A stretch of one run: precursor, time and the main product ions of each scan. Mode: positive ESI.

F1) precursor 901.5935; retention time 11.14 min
901.5977	100
475.2890	6
899.1212	5
707.4583	4
417.2474	4
533.3365	4
649.4125	3
87.0456	3
591.3715	3
765.5019	3
881.5891	3
823.5408	3
229.1417	3
899.6149	2
261.1675	2
359.2061	2
824.5309	2
203.1301	2
879.0859	2
708.4695	2
200.1242	2
341.1940	2
258.1642	1
157.1221	1
592.3755	1
882.5908	1
766.4964	1

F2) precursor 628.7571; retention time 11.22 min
628.7599	100
369.2419	18
625.4825	15
626.4785	13
370.2440	7
625.2950	5
447.2937	5
371.2461	4
467.3103	4
621.4163	4
186.1207	4

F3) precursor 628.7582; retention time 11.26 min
628.7600	100
625.4788	9
565.4550	7
626.4875	7
567.4586	5
566.4601	4
409.2678	4
389.2492	4
438.2927	4
505.3363	3
371.2476	3
625.4163	3
506.3387	3
626.3027	3

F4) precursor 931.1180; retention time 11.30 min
931.1194	100
928.6381	6
475.2844	6
591.3691	5
765.4972	5
417.2455	4
533.3315	4
929.1475	4
707.4536	3
907.6143	3
99.0812	3
649.4200	3
766.4947	3
157.1203	2
823.5432	2
881.5613	2
650.4241	2
928.1419	2
621.4168	2
233.1728	2
200.1188	2
203.1253	2
476.2951	2
117.0908	2
447.2960	2
177.1198	2
563.3854	2

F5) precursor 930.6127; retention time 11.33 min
930.6152	100
475.2868	5
707.4498	4
765.4984	4
591.3735	4
533.3286	3
928.1418	3
157.1243	3
649.4086	3
99.0788	2
534.3377	2
928.6372	2
823.5462	2
881.5853	2
117.0928	2
229.1437	2
589.3572	2
417.2467	1
186.1247	1
157.1051	1
650.4181	1
287.1837	1
824.5441	1
907.6193	1
928.6919	1
708.4608	1
766.4985	1
200.1231	1
101.0956	1
87.0431	1

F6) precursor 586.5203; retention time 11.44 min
306.2787	100
307.2852	28
324.2887	24
308.2932	11
325.2906	4
95.0849	4
326.2947	3
309.3022	3
81.0712	3
583.4855	3

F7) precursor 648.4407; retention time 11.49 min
648.4409	100
337.1042	11
505.3329	4
438.2917	4
632.0956	3
563.3788	3
447.2936	3
380.2477	3
481.3089	2
621.4325	2
467.8038	2

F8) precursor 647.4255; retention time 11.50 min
647.4258	100
632.4202	12
337.1022	11
467.8164	9
525.3529	6
447.2915	6
117.0891	6
632.0972	5
475.2776	5
481.3061	5
533.3205	5

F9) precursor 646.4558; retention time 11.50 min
337.1089	100
438.2853	82
467.8116	69
475.2825	66
351.2285	64
612.4175	61
380.2441	61
447.2912	61
632.4156	57

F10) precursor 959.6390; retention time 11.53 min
959.6393	100
591.3766	4
649.4100	4
417.2437	3
87.0437	3
957.6659	3
957.1604	3
823.5365	3
707.4567	2
533.3320	2
766.5143	2
765.5052	2
882.5869	2
679.4647	2

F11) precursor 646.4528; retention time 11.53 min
632.0897	100
389.2529	81
447.2930	79
409.2661	75
621.4316	52
381.2473	50
496.3251	50

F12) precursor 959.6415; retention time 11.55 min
959.6392	100
591.3718	4
957.1677	4
957.6627	3
707.4556	3
533.3295	3
649.4128	3
87.0435	3
157.1234	2
115.0749	2
823.5369	2
765.5008	2
200.1208	2
417.2493	2
824.5567	2
881.5716	2
476.2932	2
475.2795	2
99.0829	2
117.0944	2
233.1837	2

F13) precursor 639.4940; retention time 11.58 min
639.4955	100
467.3202	5
371.2645	5
389.2505	4
409.2657	4

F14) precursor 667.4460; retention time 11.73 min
667.4438	100
651.7656	6
651.4410	5
665.5364	5
652.1122	5
447.2972	4
621.4227	3
389.2557	3
475.2903	3
649.3995	3
646.4046	3

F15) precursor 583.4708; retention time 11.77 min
583.4688	100
581.2791	18
327.2310	16
580.3577	8
328.2296	7
581.4475	5

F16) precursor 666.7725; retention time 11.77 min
666.7728	100
87.0440	6
380.2451	5
389.2471	5
651.7644	5
652.0995	5
438.2937	5
157.1221	5
423.2568	4
505.3423	4
408.2537	4
481.2947	4
597.3958	4
452.2770	4
591.3670	4

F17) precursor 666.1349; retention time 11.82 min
495.2648	100
551.3282	91
607.3915	80
552.3333	45
496.2739	37
439.2061	32
664.4709	27
651.7721	27
447.2921	25
651.4331	19
608.4035	18
440.2072	17
438.7918	16
663.4431	16

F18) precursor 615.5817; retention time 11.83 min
615.5816	100
615.4738	4

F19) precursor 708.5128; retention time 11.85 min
607.3936	100
551.3300	98
663.4541	91
495.2672	65
664.4599	44
608.3952	41
552.3330	35
496.2746	22
665.4554	12
439.2006	11
553.3364	7
609.3990	6
497.2701	4
440.1986	3
708.5150	3
705.8066	3
706.1240	2
610.3983	2
383.1310	2
706.4684	2

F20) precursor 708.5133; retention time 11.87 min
551.3297	100
607.3925	95
663.4548	92
495.2679	80
664.4594	47
552.3326	43
608.3953	40
496.2692	31
665.4553	11
439.2096	11
609.3975	10
705.7867	7
440.2142	6
497.2686	6
553.3364	5
291.2330	3
383.1566	3

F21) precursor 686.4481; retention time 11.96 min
686.4487	100
671.1187	7
423.2604	5
559.5215	5
683.4440	5
475.2951	5
533.3267	4
671.4568	3
560.5177	3
683.3696	3
539.3376	3
157.1242	3

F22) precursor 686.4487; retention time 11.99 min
686.4503	100
615.4963	9
559.5217	6
649.4052	5
670.7823	5
417.2516	4
539.8439	4
423.7581	4
671.4656	3
539.3542	3
683.4112	3
423.2628	3
481.3088	3

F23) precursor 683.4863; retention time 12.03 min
615.4989	100
616.4996	42
670.7849	7
617.5093	5
681.4276	5
423.2693	4
671.7919	3
447.2959	3
438.2848	3
481.3039	3
671.1124	3
200.1198	3
380.2492	3
325.2042	2
452.2828	2

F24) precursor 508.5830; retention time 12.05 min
508.5777	100
254.2851	7
256.2613	6
282.3140	4

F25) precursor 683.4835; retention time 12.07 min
615.5002	100
616.5007	55
563.3770	12
389.2532	9
670.7769	8
409.2607	8
394.2459	7

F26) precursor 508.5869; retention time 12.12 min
508.5818	100
203.0516	5
286.3119	4
492.5417	4

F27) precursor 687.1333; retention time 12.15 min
687.1378	100
616.5002	23
685.4371	21
615.4971	19
617.5031	6
554.3803	4
438.2902	4
505.3390	3
679.4733	3
563.3782	3
409.2675	3

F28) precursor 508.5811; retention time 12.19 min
508.5817	100
254.2829	7
492.5552	7

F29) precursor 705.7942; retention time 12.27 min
705.7997	100
475.2932	5
690.4630	5
690.7918	5
591.3752	4
533.3342	4

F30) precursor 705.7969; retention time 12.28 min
705.7990	100
690.1262	12
690.4630	9
690.7950	8
539.3460	8
423.2645	7
649.4221	5
452.7976	5

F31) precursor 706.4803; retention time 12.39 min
706.4823	100
380.2471	6
409.2658	5
691.1498	4

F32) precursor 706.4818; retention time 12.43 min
706.4849	100
496.3290	5
467.3282	5

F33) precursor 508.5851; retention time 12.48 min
508.5843	100
254.2882	4
505.3260	4
492.5576	4

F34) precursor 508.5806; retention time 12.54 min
508.5821	100
254.2944	5

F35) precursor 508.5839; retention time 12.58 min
508.5828	100
132.9870	5

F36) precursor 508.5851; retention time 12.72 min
508.5843	100
492.5542	6
203.0528	5

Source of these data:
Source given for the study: food metagenome
Mass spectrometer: maXis
Preparation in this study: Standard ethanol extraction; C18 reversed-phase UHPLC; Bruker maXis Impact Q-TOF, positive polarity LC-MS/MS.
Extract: ethanol
Material: grape
Method: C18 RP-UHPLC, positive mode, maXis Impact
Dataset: GFOP - Food - Plate12 fruit vegetable
Keywords: Global FoodOmics, food, fruit, vegetable, GFOP, metabolome
